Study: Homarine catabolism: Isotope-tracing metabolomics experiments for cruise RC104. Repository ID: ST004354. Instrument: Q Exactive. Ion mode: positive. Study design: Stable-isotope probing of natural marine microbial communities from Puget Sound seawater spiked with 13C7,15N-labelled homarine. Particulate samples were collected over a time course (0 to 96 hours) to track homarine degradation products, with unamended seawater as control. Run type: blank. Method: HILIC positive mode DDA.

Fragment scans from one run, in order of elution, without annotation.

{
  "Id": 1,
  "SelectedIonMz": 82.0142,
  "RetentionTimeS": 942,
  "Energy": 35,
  "peaks": [[52.9695, 3], [56.9655, 9], [58.9985, 5], [62.9622, 3], [71.0298, 100], [77.0090, 12], [79.1021, 3], [80.0349, 15], [82.0144, 5]]
}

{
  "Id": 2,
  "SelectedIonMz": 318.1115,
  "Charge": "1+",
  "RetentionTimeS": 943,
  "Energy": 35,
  "peaks": [[230.0323, 11], [248.0434, 50], [254.0329, 26], [270.0642, 22], [272.0800, 18], [288.0746, 17], [290.0901, 78], [295.0955, 78], [313.1062, 100], [318.1119, 16]]
}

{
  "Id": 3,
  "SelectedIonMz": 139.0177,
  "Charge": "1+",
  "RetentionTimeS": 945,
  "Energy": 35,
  "peaks": [[56.9656, 100], [97.9919, 16], [116.0024, 23], [134.0125, 12]]
}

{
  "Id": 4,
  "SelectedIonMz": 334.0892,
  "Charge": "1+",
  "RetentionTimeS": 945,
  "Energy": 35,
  "peaks": [[216.9838, 7], [246.0111, 7], [270.0473, 6], [286.0413, 7], [288.0573, 100], [304.0524, 8], [306.0680, 67], [311.0727, 15], [328.9033, 11], [329.0845, 10]]
}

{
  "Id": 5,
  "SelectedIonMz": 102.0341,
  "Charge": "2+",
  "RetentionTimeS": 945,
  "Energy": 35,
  "peaks": [[56.9655, 46], [58.0659, 9], [60.9584, 100], [67.5106, 21], [74.0607, 19], [74.0971, 15], [76.5157, 13], [79.0184, 51], [88.0237, 39], [97.0080, 17]]
}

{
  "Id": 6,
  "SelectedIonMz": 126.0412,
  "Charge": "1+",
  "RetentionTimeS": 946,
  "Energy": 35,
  "peaks": [[84.9275, 15], [84.9604, 21], [95.9517, 14], [101.0256, 60], [102.0222, 100], [103.0256, 68], [119.0360, 59], [120.0326, 83], [121.0150, 69], [121.0359, 63]]
}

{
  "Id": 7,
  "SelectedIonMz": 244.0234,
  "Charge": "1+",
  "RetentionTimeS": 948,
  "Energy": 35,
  "peaks": [[100.0247, 33], [118.0350, 26], [179.9810, 34], [197.9918, 100], [202.9973, 17], [215.9563, 12], [221.0073, 18], [233.9668, 15], [238.9341, 5], [238.9727, 14]]
}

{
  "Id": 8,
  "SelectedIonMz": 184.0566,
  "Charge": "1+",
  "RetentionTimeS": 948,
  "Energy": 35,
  "peaks": [[117.0512, 24], [118.0352, 24], [135.0616, 27], [136.9965, 29], [137.9975, 100], [155.0067, 38], [156.0078, 95], [161.0134, 35], [161.0408, 48], [179.0238, 42]]
}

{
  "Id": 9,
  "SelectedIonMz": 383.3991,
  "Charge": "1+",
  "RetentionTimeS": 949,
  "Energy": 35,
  "peaks": [[83.0476, 7], [91.0728, 7], [122.1555, 7], [154.9792, 7], [187.1888, 8], [213.9597, 100], [248.9468, 19], [266.9569, 33], [308.9350, 8], [380.1957, 9]]
}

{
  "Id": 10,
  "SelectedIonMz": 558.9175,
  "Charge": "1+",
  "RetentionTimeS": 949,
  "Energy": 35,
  "peaks": [[64.0823, 74], [83.0309, 89], [149.0517, 82], [166.8941, 73], [226.9193, 92], [256.9261, 88], [313.1434, 100], [527.8170, 89], [532.1732, 82], [555.3819, 96]]
}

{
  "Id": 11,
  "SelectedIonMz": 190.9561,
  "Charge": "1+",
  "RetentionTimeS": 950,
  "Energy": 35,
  "peaks": [[65.9737, 7], [75.0887, 6], [107.1109, 8], [108.9045, 8], [117.0740, 14], [149.9300, 8], [188.7984, 8], [190.9563, 100]]
}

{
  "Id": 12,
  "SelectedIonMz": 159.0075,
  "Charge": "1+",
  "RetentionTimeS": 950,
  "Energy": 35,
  "peaks": [[76.9284, 10], [95.0496, 24], [96.0529, 100], [106.0483, 36], [117.9598, 18], [135.9701, 14], [135.9918, 25], [135.9999, 25], [142.0040, 54], [154.0103, 26]]
}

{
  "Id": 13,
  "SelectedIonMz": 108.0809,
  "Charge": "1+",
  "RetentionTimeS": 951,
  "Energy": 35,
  "peaks": [[87.9409, 2], [100.9410, 2], [101.8918, 2], [108.0811, 100]]
}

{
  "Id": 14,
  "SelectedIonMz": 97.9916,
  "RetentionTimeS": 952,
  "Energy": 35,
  "peaks": [[56.9655, 100], [74.9760, 1]]
}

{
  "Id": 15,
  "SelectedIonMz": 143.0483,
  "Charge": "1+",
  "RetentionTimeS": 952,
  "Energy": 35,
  "peaks": [[60.9513, 25], [60.9584, 34], [95.0496, 30], [114.1152, 29], [118.0351, 25], [119.9879, 46], [120.0238, 89], [120.0328, 32], [136.0457, 37], [137.9979, 100]]
}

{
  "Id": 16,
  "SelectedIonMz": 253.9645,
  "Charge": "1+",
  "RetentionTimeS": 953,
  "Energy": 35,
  "peaks": [[57.9405, 3], [66.9049, 3], [127.0776, 4], [146.1816, 4], [211.2411, 3], [212.9381, 78], [220.1834, 6], [230.9486, 100], [248.9464, 38], [253.9642, 16]]
}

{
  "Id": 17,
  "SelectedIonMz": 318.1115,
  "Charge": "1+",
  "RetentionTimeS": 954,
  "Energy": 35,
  "peaks": [[230.0328, 15], [248.0435, 39], [254.0332, 24], [270.0646, 19], [272.0797, 17], [288.0742, 19], [290.0903, 80], [295.0958, 69], [313.1065, 100], [318.1122, 14]]
}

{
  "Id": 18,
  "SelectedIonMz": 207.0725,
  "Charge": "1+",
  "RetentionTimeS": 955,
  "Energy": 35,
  "peaks": [[82.8974, 11], [100.0247, 27], [118.0353, 13], [120.0144, 18], [143.0301, 100], [161.0409, 20], [166.0464, 14], [167.9539, 10], [198.9709, 18], [202.0222, 12]]
}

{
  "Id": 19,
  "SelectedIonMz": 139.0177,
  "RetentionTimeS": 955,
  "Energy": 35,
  "peaks": [[56.9656, 100], [67.9264, 7], [84.9308, 7], [101.8831, 7], [116.0019, 21], [134.0124, 12]]
}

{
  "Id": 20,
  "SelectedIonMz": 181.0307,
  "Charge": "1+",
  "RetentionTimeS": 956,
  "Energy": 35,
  "peaks": [[116.9885, 5], [134.9989, 88], [140.0046, 1], [153.0094, 100], [155.0135, 1], [158.0148, 33], [176.0254, 50], [181.0306, 3]]
}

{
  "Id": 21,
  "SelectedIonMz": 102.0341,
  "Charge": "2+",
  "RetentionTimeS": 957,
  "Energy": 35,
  "peaks": [[56.9656, 45], [59.0611, 8], [60.9584, 100], [67.5106, 15], [74.0606, 20], [74.0971, 13], [76.5158, 10], [79.0185, 57], [88.0237, 37], [97.0081, 19]]
}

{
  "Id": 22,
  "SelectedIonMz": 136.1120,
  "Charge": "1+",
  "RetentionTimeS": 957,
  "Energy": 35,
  "peaks": [[121.0887, 1], [136.1120, 100]]
}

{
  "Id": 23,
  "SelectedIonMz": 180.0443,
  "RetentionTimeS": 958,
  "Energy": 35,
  "peaks": [[56.9655, 49], [97.9917, 25], [116.0021, 48], [134.0125, 100], [134.9988, 7], [152.0229, 21], [153.0095, 11], [156.9807, 8], [157.0285, 10], [174.9916, 11]]
}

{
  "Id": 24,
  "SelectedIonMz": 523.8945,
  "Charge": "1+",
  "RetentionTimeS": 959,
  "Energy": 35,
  "peaks": [[159.0747, 11], [196.1595, 11], [214.0213, 37], [214.0345, 100], [256.1655, 11], [272.9619, 33], [283.0816, 11], [386.8959, 12], [484.1461, 9], [488.1627, 9]]
}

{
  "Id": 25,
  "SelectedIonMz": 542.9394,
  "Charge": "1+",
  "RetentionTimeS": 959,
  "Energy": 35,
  "peaks": [[83.0032, 67], [99.1199, 72], [250.9804, 100], [298.2784, 65], [354.2023, 75], [401.8698, 71]]
}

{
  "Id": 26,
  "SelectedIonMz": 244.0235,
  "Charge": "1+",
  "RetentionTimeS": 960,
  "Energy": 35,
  "peaks": [[100.0247, 35], [118.0351, 27], [179.9810, 43], [197.9918, 100], [202.9969, 17], [215.9565, 15], [221.0074, 19], [233.9666, 17], [238.9350, 16], [238.9722, 12]]
}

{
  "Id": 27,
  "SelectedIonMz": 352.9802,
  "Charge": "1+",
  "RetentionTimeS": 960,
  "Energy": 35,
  "peaks": [[54.9214, 18], [78.9774, 17], [95.8640, 15], [100.9872, 18], [159.8648, 18], [192.9894, 100], [210.9997, 66], [216.0053, 67], [234.0161, 82], [326.8846, 32]]
}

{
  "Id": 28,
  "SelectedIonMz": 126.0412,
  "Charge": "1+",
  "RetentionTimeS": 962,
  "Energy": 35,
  "peaks": [[54.0378, 13], [77.8746, 12], [85.0512, 21], [101.0254, 48], [102.0222, 100], [103.0256, 66], [119.0356, 63], [120.0325, 70], [121.0149, 84], [121.0359, 52]]
}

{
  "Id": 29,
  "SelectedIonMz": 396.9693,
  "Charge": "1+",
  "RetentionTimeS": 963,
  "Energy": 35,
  "peaks": [[69.9396, 43], [79.0757, 43], [79.1095, 41], [192.9889, 100], [208.0137, 41], [210.9999, 76], [216.0053, 70], [234.0159, 60], [280.9023, 73], [326.8862, 87]]
}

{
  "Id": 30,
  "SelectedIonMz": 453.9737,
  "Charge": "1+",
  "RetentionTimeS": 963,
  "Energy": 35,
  "peaks": [[82.9479, 8], [97.1134, 9], [214.2290, 100], [214.2417, 16], [267.9582, 23], [272.9628, 16], [284.9155, 10], [290.9370, 9], [290.9597, 33], [429.5103, 9]]
}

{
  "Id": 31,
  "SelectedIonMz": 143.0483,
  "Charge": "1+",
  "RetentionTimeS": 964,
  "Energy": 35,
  "peaks": [[60.9583, 60], [95.0495, 39], [102.0223, 32], [114.1154, 29], [118.0348, 34], [119.9877, 34], [120.0236, 100], [120.0329, 55], [126.9163, 31], [137.9978, 84]]
}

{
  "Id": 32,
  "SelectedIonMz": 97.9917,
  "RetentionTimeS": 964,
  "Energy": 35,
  "peaks": [[56.9655, 100]]
}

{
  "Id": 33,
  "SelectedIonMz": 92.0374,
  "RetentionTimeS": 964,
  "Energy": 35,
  "peaks": [[52.0190, 100], [61.5936, 11], [62.8283, 10], [63.2336, 11], [65.0267, 19], [65.0458, 10], [72.4789, 13], [75.6660, 10], [82.6821, 10], [82.6927, 13]]
}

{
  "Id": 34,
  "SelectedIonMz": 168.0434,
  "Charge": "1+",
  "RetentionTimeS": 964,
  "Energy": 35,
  "peaks": [[84.0119, 8], [102.0223, 88], [120.0326, 75], [122.0119, 36], [140.0224, 16], [143.0484, 7], [145.0277, 100], [163.0203, 11], [163.0382, 36], [168.0437, 11]]
}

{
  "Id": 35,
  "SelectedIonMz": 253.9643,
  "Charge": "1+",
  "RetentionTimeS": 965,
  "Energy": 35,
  "peaks": [[71.9102, 3], [212.9381, 85], [226.7464, 3], [230.9486, 100], [248.9465, 36], [253.9643, 13]]
}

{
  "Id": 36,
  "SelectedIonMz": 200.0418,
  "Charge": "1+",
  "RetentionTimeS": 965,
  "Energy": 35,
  "peaks": [[132.9661, 25], [135.9919, 30], [135.9998, 75], [150.9765, 62], [152.9740, 31], [154.0102, 68], [159.0161, 50], [177.0261, 100], [194.9253, 23], [194.9866, 79]]
}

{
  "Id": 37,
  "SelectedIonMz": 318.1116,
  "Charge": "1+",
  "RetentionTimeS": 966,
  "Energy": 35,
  "peaks": [[219.0168, 14], [248.0436, 44], [254.0330, 21], [270.0638, 20], [272.0431, 15], [288.0748, 14], [290.0902, 81], [295.0956, 73], [313.1063, 100], [318.1121, 15]]
}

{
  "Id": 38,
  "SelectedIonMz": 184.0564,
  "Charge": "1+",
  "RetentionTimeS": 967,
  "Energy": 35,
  "peaks": [[117.0511, 31], [118.0352, 25], [135.0616, 24], [136.9963, 28], [137.9974, 94], [155.0069, 36], [156.0077, 100], [161.0134, 35], [161.0408, 46], [179.0235, 44]]
}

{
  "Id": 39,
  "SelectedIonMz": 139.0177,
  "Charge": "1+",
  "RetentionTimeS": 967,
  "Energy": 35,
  "peaks": [[56.9655, 100], [97.9916, 17], [116.0019, 21], [134.0123, 19]]
}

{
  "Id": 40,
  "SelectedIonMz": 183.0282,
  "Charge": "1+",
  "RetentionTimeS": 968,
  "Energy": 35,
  "peaks": [[110.0716, 6], [118.9861, 4], [135.9996, 5], [136.9963, 84], [154.0100, 5], [155.0068, 100], [160.0122, 32], [166.1339, 3], [178.0228, 53], [183.0284, 3]]
}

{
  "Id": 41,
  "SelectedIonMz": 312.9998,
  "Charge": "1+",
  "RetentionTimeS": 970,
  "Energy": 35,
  "peaks": [[91.0547, 100], [134.9987, 22], [149.0231, 31], [153.0094, 22], [158.0147, 40], [176.0252, 61], [221.0355, 28], [286.9054, 38], [289.9396, 32], [304.9167, 38]]
}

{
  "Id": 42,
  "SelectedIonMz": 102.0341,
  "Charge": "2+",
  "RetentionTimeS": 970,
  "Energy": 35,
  "peaks": [[56.9655, 45], [60.9584, 100], [67.5105, 17], [74.0607, 17], [74.0971, 10], [76.5158, 11], [79.0185, 48], [88.0237, 38], [90.5263, 6], [97.0080, 19]]
}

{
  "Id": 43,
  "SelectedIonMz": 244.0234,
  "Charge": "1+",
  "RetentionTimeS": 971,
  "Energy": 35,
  "peaks": [[100.0247, 32], [118.0353, 25], [179.9811, 37], [197.9918, 100], [202.9970, 13], [215.9562, 26], [221.0079, 20], [226.1808, 12], [233.9668, 21], [238.9726, 18]]
}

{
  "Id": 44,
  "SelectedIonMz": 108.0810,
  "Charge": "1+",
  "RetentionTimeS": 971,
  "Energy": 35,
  "peaks": [[56.9694, 2], [78.9539, 2], [78.9614, 2], [91.1075, 2], [108.0810, 100]]
}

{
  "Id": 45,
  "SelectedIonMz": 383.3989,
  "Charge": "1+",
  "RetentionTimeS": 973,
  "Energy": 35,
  "peaks": [[158.9777, 14], [193.1336, 14], [204.2021, 11], [214.8522, 16], [214.8647, 100], [266.9573, 48], [290.9248, 16], [308.9347, 20], [350.3123, 12], [379.7090, 16]]
}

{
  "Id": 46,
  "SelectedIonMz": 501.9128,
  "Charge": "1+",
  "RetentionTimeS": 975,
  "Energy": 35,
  "peaks": [[130.1307, 54], [191.0149, 50], [202.1888, 46], [249.1966, 46], [250.9799, 100], [326.0966, 46], [346.8817, 63], [353.2533, 51], [358.2780, 48], [474.2531, 48]]
}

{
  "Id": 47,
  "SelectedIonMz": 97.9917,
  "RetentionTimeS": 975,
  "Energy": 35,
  "peaks": [[56.9655, 100], [74.9760, 1]]
}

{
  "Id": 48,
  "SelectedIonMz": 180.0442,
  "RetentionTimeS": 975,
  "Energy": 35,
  "peaks": [[56.9655, 59], [97.9917, 25], [116.0020, 55], [134.0124, 100], [134.9990, 8], [152.0231, 21], [153.0092, 12], [156.9808, 6], [157.0283, 13], [174.9915, 9]]
}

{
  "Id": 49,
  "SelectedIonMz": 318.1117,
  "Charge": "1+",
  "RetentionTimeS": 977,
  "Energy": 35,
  "peaks": [[230.0331, 14], [248.0435, 40], [254.0328, 25], [270.0642, 21], [272.0792, 15], [288.0741, 17], [290.0901, 77], [295.0954, 70], [313.1063, 100], [318.1122, 15]]
}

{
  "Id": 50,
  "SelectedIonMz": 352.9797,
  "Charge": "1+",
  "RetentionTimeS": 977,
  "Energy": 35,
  "peaks": [[63.9832, 20], [192.9892, 82], [195.8094, 20], [208.2150, 20], [210.9999, 88], [216.0050, 100], [234.0159, 73], [239.0216, 29], [308.8886, 22], [326.8834, 42]]
}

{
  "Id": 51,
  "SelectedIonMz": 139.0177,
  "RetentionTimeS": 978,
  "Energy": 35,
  "peaks": [[56.9655, 100], [72.8817, 11], [76.0358, 8], [83.0745, 9], [97.9920, 10], [116.0021, 17], [134.0128, 15]]
}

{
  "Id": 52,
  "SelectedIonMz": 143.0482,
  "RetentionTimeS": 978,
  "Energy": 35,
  "peaks": [[60.9584, 49], [76.8995, 19], [95.0497, 37], [102.0224, 43], [114.1153, 26], [118.0351, 33], [120.0238, 100], [120.0326, 24], [136.0456, 39], [137.9979, 97]]
}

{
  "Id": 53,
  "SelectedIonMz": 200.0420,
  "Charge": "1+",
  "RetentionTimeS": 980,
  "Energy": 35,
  "peaks": [[132.9661, 35], [135.9998, 63], [150.9764, 61], [152.9738, 30], [154.0101, 77], [159.0155, 76], [176.0255, 25], [176.9509, 28], [177.0263, 100], [194.9873, 53]]
}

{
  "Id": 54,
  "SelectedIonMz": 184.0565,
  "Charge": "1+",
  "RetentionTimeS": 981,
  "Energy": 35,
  "peaks": [[117.0510, 29], [119.9878, 20], [135.0615, 26], [136.9963, 30], [137.9974, 91], [155.0067, 36], [156.0077, 100], [161.0132, 32], [161.0405, 45], [179.0237, 49]]
}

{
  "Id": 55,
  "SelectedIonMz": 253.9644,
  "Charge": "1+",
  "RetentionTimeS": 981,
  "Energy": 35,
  "peaks": [[59.9722, 3], [99.0755, 3], [100.0710, 3], [125.0364, 2], [212.9382, 90], [215.0127, 27], [230.9485, 100], [248.9468, 34], [253.9645, 16]]
}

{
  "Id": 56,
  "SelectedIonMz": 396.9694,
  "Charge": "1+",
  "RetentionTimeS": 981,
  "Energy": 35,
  "peaks": [[81.8867, 37], [192.9896, 92], [210.9999, 71], [216.0052, 100], [234.0158, 50], [280.9012, 48], [321.2258, 41], [326.8858, 82], [365.0682, 39], [370.8980, 56]]
}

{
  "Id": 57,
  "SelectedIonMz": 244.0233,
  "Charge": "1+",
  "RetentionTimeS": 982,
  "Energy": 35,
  "peaks": [[100.0247, 27], [118.0351, 28], [179.9809, 40], [197.9921, 100], [215.9560, 16], [216.0326, 46], [216.0455, 19], [221.0075, 17], [233.9673, 13], [238.9724, 17]]
}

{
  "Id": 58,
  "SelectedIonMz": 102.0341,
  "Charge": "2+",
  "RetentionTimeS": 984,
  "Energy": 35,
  "peaks": [[56.9655, 40], [60.9584, 100], [67.5105, 20], [74.0607, 16], [74.0971, 12], [76.5158, 7], [79.0184, 50], [88.0236, 36], [90.5264, 9], [97.0080, 22]]
}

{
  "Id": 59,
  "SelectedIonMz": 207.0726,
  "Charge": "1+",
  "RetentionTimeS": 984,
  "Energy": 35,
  "peaks": [[57.9706, 13], [100.0244, 22], [118.0350, 28], [143.0302, 100], [161.0408, 31], [180.9608, 16], [198.9711, 41]]
}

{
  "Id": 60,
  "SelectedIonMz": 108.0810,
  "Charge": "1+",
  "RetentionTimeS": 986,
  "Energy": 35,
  "peaks": [[69.0389, 2], [72.8972, 2], [102.9227, 2], [108.0811, 100]]
}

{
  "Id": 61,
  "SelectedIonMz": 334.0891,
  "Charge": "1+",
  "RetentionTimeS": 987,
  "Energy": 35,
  "peaks": [[110.9379, 4], [158.0148, 4], [203.2560, 5], [270.0466, 7], [286.0414, 11], [288.0572, 100], [304.0528, 7], [306.0681, 78], [311.0722, 11], [329.0839, 10]]
}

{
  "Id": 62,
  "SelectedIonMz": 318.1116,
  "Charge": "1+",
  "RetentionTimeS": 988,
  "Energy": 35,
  "peaks": [[248.0435, 48], [254.0326, 23], [270.0644, 22], [272.0433, 15], [272.0798, 16], [288.0745, 18], [290.0903, 81], [295.0957, 72], [313.1063, 100], [318.1124, 15]]
}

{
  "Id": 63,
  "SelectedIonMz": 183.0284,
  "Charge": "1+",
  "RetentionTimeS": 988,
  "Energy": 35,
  "peaks": [[110.0715, 5], [118.9860, 4], [135.9919, 3], [135.9996, 3], [136.9963, 77], [154.0100, 4], [155.0067, 100], [160.0122, 30], [178.0227, 49], [183.0281, 3]]
}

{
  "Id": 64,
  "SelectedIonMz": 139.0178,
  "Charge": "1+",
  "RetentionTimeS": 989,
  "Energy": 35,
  "peaks": [[52.0277, 7], [56.9655, 100], [77.9427, 7], [97.9916, 19], [103.1433, 6], [111.1012, 7], [116.0021, 11], [127.0666, 8], [134.0126, 13]]
}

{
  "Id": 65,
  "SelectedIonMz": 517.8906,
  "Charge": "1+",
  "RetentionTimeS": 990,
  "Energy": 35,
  "peaks": [[125.1475, 82], [226.9131, 99], [434.2872, 88], [516.1324, 100]]
}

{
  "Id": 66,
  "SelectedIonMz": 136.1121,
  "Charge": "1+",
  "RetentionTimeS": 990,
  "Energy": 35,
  "peaks": [[121.0888, 2], [136.1121, 100]]
}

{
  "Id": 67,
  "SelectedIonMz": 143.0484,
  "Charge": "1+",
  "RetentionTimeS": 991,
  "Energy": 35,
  "peaks": [[60.9583, 26], [97.0081, 29], [102.0220, 29], [114.1152, 25], [118.0349, 42], [119.9877, 54], [120.0237, 100], [120.0326, 38], [136.0454, 38], [137.9979, 88]]
}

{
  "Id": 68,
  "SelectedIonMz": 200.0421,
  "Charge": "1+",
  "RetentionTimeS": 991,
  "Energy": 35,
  "peaks": [[132.9660, 22], [135.9917, 19], [136.0000, 46], [150.9765, 41], [152.9738, 26], [154.0102, 73], [159.0158, 58], [176.9516, 19], [177.0261, 100], [194.9876, 46]]
}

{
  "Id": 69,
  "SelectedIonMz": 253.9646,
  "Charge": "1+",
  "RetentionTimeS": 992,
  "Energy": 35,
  "peaks": [[65.9238, 3], [212.9382, 88], [220.2020, 9], [230.9487, 100], [248.9469, 38], [253.9649, 13]]
}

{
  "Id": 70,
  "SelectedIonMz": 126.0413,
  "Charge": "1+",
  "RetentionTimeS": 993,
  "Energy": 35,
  "peaks": [[85.0514, 20], [101.0253, 66], [102.0223, 100], [103.0255, 88], [109.0766, 13], [119.0361, 42], [120.0144, 15], [120.0327, 78], [121.0150, 63], [121.0360, 60]]
}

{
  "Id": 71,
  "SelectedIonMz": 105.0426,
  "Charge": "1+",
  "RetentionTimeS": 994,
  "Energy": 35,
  "peaks": [[50.8974, 100], [68.0126, 99], [87.0554, 88], [92.0496, 86]]
}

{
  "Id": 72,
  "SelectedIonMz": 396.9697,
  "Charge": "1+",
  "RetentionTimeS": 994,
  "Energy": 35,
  "peaks": [[106.0001, 42], [189.8009, 44], [192.9893, 100], [211.0003, 60], [216.0049, 75], [218.1021, 42], [280.9023, 87], [326.8853, 89], [370.8983, 52], [377.0717, 43]]
}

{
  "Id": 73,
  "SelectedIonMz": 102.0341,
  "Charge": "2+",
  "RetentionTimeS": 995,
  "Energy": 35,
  "peaks": [[56.9655, 43], [60.9584, 100], [67.5105, 23], [74.0607, 14], [74.0971, 11], [76.5158, 14], [79.0185, 52], [88.0237, 41], [90.5264, 8], [97.0079, 22]]
}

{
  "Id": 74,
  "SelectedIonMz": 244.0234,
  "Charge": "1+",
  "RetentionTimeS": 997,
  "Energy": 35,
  "peaks": [[100.0248, 30], [118.0351, 27], [179.9810, 41], [197.9921, 100], [202.9972, 26], [215.9560, 19], [221.0084, 14], [226.1802, 21], [233.9672, 25], [238.9344, 15]]
}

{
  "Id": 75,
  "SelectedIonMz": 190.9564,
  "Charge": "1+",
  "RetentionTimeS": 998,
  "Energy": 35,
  "peaks": [[58.9353, 6], [69.8984, 5], [89.0298, 6], [98.0604, 5], [108.1026, 5], [108.9044, 7], [117.0742, 7], [140.8665, 5], [148.1122, 7], [190.9563, 100]]
}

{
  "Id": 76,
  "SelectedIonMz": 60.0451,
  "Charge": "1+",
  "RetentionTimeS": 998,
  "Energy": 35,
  "peaks": [[60.0451, 100], [60.0582, 28], [60.0644, 83]]
}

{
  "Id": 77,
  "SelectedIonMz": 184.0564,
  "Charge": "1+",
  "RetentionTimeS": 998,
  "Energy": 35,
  "peaks": [[117.0512, 34], [118.0352, 32], [135.0614, 31], [136.9964, 35], [137.9975, 95], [155.0067, 40], [156.0078, 100], [161.0136, 33], [161.0409, 53], [179.0238, 47]]
}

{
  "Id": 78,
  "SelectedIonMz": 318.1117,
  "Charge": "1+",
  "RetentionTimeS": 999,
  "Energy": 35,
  "peaks": [[216.0415, 17], [230.0328, 13], [248.0435, 41], [254.0328, 23], [270.0638, 18], [272.0798, 18], [288.0750, 16], [290.0902, 72], [295.0958, 71], [313.1062, 100]]
}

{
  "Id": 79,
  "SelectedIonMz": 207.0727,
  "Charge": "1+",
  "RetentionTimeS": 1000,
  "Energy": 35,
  "peaks": [[79.1086, 16], [100.0248, 41], [132.9622, 15], [135.8246, 14], [143.0301, 100], [161.0408, 38], [166.0462, 25], [187.1077, 15], [198.9715, 18]]
}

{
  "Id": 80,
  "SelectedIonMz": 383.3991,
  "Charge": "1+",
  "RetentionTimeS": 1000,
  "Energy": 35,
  "peaks": [[56.0822, 28], [66.8985, 37], [93.0365, 27], [219.9402, 34], [248.9469, 47], [254.0022, 30], [266.9572, 100], [290.9251, 37], [295.7427, 26], [307.9387, 41]]
}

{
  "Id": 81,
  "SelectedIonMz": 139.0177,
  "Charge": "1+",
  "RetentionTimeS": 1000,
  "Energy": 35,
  "peaks": [[56.9655, 100], [70.0668, 6], [73.0628, 6], [97.9917, 14], [100.8830, 6], [104.1120, 7], [116.0023, 20], [128.9923, 6], [134.0127, 10]]
}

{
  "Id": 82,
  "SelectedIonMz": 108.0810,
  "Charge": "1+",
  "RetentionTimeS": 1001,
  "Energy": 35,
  "peaks": [[64.0130, 2], [64.9719, 2], [108.0811, 100]]
}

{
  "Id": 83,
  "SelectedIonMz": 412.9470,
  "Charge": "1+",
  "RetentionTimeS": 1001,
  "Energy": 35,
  "peaks": [[64.0079, 40], [208.9670, 44], [226.8912, 43], [252.9772, 100], [259.2772, 39], [275.9955, 51], [394.0323, 44]]
}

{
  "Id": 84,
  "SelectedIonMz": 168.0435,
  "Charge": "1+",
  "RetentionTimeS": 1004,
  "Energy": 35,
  "peaks": [[84.0120, 7], [102.0223, 84], [120.0327, 70], [122.0119, 37], [125.0380, 5], [140.0224, 18], [145.0277, 100], [163.0200, 9], [163.0382, 38], [168.0436, 12]]
}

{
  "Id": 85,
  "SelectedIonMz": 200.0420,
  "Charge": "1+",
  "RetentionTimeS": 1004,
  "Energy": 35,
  "peaks": [[135.9998, 52], [150.9763, 43], [152.9740, 20], [154.0101, 77], [159.0156, 68], [176.9514, 18], [176.9887, 18], [177.0263, 100], [194.9871, 60], [200.0417, 21]]
}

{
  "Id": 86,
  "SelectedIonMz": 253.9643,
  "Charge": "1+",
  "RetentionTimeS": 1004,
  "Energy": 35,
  "peaks": [[83.0860, 3], [140.8739, 3], [175.9648, 3], [212.9382, 93], [213.0450, 3], [226.8827, 4], [230.9486, 100], [248.9465, 33], [249.0787, 4], [253.9650, 19]]
}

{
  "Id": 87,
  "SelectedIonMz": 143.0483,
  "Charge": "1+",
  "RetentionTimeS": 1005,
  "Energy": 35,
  "peaks": [[60.9583, 33], [95.0494, 20], [102.0220, 34], [114.1152, 23], [118.0350, 20], [119.9876, 31], [120.0237, 100], [120.0324, 23], [136.0452, 32], [137.9978, 59]]
}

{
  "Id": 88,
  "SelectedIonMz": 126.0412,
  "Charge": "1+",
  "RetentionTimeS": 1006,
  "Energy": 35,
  "peaks": [[85.0514, 17], [100.0245, 18], [101.0254, 89], [102.0223, 100], [103.0194, 18], [103.0256, 95], [119.0358, 44], [120.0325, 76], [121.0149, 75], [121.0360, 58]]
}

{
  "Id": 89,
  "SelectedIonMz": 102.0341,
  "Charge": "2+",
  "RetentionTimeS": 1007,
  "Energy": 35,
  "peaks": [[56.9655, 42], [58.0659, 8], [60.9584, 100], [67.5106, 11], [74.0606, 18], [74.0972, 10], [76.5158, 9], [79.0184, 58], [88.0236, 35], [97.0079, 29]]
}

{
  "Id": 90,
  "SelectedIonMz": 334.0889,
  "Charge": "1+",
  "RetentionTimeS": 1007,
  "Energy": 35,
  "peaks": [[204.0079, 5], [216.9652, 27], [216.9831, 5], [270.0466, 5], [286.0414, 9], [288.0573, 100], [306.0680, 73], [311.0729, 11], [328.9045, 5], [329.0855, 7]]
}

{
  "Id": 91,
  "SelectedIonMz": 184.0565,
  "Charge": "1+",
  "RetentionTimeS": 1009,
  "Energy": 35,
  "peaks": [[117.0511, 26], [135.0616, 25], [136.0455, 21], [136.9964, 28], [137.9974, 91], [155.0068, 30], [156.0077, 100], [161.0134, 34], [161.0406, 42], [179.0238, 52]]
}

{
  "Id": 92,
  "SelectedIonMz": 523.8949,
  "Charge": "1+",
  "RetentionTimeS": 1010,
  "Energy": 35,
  "peaks": [[51.0699, 29], [70.9146, 27], [111.0296, 29], [111.1025, 32], [112.0982, 30], [140.0973, 33], [232.8831, 31], [272.9620, 100], [283.8340, 37], [519.6343, 35]]
}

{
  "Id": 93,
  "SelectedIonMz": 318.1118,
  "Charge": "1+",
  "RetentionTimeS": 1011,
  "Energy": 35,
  "peaks": [[248.0436, 54], [254.0327, 24], [270.0641, 23], [272.0437, 15], [272.0794, 15], [288.0748, 19], [290.0903, 84], [295.0958, 75], [313.1064, 100], [318.1122, 19]]
}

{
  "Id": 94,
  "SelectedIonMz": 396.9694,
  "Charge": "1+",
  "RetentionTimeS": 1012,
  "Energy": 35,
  "peaks": [[171.2166, 45], [192.9893, 82], [211.0005, 57], [216.0056, 71], [234.0162, 53], [239.0209, 54], [317.3109, 47], [326.8862, 59], [370.8983, 100], [378.2761, 40]]
}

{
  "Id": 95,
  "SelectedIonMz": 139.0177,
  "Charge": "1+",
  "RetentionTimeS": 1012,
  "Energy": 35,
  "peaks": [[56.9655, 100], [97.9916, 19], [116.0021, 14], [127.1532, 10], [134.0124, 17]]
}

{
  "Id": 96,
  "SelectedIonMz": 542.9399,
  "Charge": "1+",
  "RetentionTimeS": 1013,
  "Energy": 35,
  "peaks": [[54.0416, 79], [71.8768, 83], [181.0929, 88], [268.9898, 78], [279.7808, 82], [291.9607, 100], [298.2203, 82], [324.2137, 93], [348.3972, 79]]
}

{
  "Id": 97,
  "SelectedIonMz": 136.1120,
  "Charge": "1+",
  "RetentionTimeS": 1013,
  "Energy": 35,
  "peaks": [[121.0887, 2], [136.1121, 100]]
}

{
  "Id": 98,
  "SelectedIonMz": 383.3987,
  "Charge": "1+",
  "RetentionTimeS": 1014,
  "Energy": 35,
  "peaks": [[193.1332, 31], [226.9077, 27], [236.8802, 24], [266.9576, 100], [282.9355, 24], [290.9240, 35], [308.9360, 27], [337.1259, 25], [349.2830, 26], [378.0325, 27]]
}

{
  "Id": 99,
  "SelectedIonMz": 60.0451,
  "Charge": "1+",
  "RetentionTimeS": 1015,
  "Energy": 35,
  "peaks": [[60.0451, 100], [60.0581, 27], [60.0644, 85]]
}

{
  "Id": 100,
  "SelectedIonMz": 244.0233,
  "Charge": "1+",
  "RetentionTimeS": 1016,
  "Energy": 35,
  "peaks": [[100.0249, 31], [118.0350, 22], [179.9815, 32], [180.1751, 14], [197.9921, 100], [202.9973, 26], [215.9570, 18], [221.0079, 27], [226.1801, 35], [238.9727, 19]]
}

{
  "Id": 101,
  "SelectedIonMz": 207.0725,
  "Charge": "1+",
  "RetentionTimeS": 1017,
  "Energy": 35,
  "peaks": [[63.9391, 16], [72.0721, 17], [78.8888, 18], [100.0246, 40], [118.0350, 37], [118.9741, 19], [143.0300, 100], [161.0408, 31], [192.8256, 16], [198.9706, 40]]
}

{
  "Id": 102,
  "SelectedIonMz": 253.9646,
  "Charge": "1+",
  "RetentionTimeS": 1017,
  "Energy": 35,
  "peaks": [[79.0296, 3], [147.0228, 3], [167.1184, 3], [212.9381, 78], [216.1098, 6], [216.1225, 16], [229.7883, 3], [230.9486, 100], [248.9465, 35], [253.9648, 14]]
}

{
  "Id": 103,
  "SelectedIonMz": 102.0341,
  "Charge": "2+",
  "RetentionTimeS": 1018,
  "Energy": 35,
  "peaks": [[56.9656, 33], [60.9584, 100], [67.5105, 18], [74.0607, 17], [74.0971, 11], [76.5157, 8], [79.0185, 51], [88.0237, 42], [90.5263, 10], [97.0081, 23]]
}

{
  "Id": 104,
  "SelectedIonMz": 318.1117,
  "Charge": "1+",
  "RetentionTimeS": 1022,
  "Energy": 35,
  "peaks": [[248.0436, 48], [254.0330, 25], [270.0640, 23], [272.0437, 15], [272.0797, 19], [288.0745, 16], [290.0902, 80], [295.0956, 69], [313.1062, 100], [318.1124, 16]]
}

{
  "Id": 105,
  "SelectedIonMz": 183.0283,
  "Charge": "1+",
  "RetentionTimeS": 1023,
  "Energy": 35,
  "peaks": [[110.0715, 5], [118.9860, 4], [135.9916, 4], [135.9998, 4], [136.9963, 81], [154.0102, 4], [155.0067, 100], [160.0122, 31], [178.0227, 51], [183.0279, 4]]
}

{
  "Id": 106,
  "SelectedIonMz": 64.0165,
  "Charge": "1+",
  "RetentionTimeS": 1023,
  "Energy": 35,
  "peaks": [[50.2432, 94], [53.8375, 99], [58.5075, 100]]
}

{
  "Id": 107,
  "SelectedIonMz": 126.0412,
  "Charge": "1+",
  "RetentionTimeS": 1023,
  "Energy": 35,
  "peaks": [[84.9602, 14], [85.0515, 37], [101.0254, 81], [102.0223, 100], [103.0256, 82], [119.0359, 54], [120.0140, 14], [120.0326, 88], [121.0150, 68], [121.0358, 72]]
}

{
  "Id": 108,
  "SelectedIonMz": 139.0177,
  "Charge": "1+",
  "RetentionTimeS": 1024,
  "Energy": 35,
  "peaks": [[56.9656, 100], [97.9918, 21], [116.0021, 15], [126.1402, 6]]
}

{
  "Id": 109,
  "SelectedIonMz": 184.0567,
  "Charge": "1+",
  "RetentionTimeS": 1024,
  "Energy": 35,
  "peaks": [[117.0513, 35], [118.0351, 28], [135.0614, 37], [136.9964, 33], [137.9975, 100], [155.0066, 33], [156.0078, 97], [161.0135, 32], [161.0408, 37], [179.0239, 47]]
}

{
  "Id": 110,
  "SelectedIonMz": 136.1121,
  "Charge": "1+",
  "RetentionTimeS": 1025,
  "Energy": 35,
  "peaks": [[121.0887, 2], [136.1121, 100]]
}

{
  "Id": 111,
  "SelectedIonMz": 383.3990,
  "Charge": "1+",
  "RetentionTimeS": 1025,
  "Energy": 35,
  "peaks": [[152.8484, 25], [193.1336, 39], [220.8796, 74], [248.9469, 55], [266.9573, 100], [267.9572, 29], [290.9235, 36], [307.9374, 44], [308.9350, 35], [362.8686, 25]]
}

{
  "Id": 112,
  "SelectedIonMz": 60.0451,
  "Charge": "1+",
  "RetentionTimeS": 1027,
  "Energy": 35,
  "peaks": [[60.0452, 100], [60.0582, 29], [60.0645, 85]]
}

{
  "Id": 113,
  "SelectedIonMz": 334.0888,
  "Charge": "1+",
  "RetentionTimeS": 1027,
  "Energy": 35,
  "peaks": [[72.9546, 4], [212.8028, 5], [226.2227, 5], [270.0462, 5], [286.0421, 12], [288.0573, 100], [304.0529, 5], [306.0680, 84], [311.0726, 13], [329.0842, 12]]
}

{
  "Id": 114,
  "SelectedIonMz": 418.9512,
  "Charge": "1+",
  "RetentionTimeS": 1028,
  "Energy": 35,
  "peaks": [[63.0031, 26], [63.9509, 33], [86.0032, 30], [137.9781, 27], [219.8452, 100], [251.0467, 30], [252.7142, 28], [286.0343, 27], [379.1773, 32], [396.3305, 27]]
}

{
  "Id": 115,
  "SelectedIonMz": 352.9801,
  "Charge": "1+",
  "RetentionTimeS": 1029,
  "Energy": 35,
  "peaks": [[56.9219, 16], [192.9892, 82], [211.0001, 100], [216.0058, 66], [221.0525, 49], [234.0165, 43], [239.0211, 32], [326.8868, 48], [330.2432, 15]]
}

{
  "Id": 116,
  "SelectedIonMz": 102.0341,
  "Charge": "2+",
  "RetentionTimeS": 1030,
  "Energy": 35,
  "peaks": [[56.9656, 48], [60.9585, 100], [67.5106, 15], [74.0608, 16], [74.0971, 10], [76.5158, 8], [79.0185, 65], [88.0237, 33], [97.0081, 28], [120.0241, 9]]
}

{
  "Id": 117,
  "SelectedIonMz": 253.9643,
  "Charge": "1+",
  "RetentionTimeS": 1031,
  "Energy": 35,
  "peaks": [[73.9008, 3], [80.9683, 3], [187.1911, 3], [212.9382, 87], [215.0114, 28], [215.1087, 3], [230.9487, 100], [248.9465, 31], [248.9595, 4], [253.9644, 15]]
}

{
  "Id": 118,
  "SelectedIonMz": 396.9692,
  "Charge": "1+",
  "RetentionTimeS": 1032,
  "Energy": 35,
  "peaks": [[126.9606, 53], [127.1289, 53], [192.9898, 80], [210.9995, 92], [216.0061, 94], [234.0151, 63], [280.9015, 58], [326.8853, 98], [370.8980, 100], [389.0061, 59]]
}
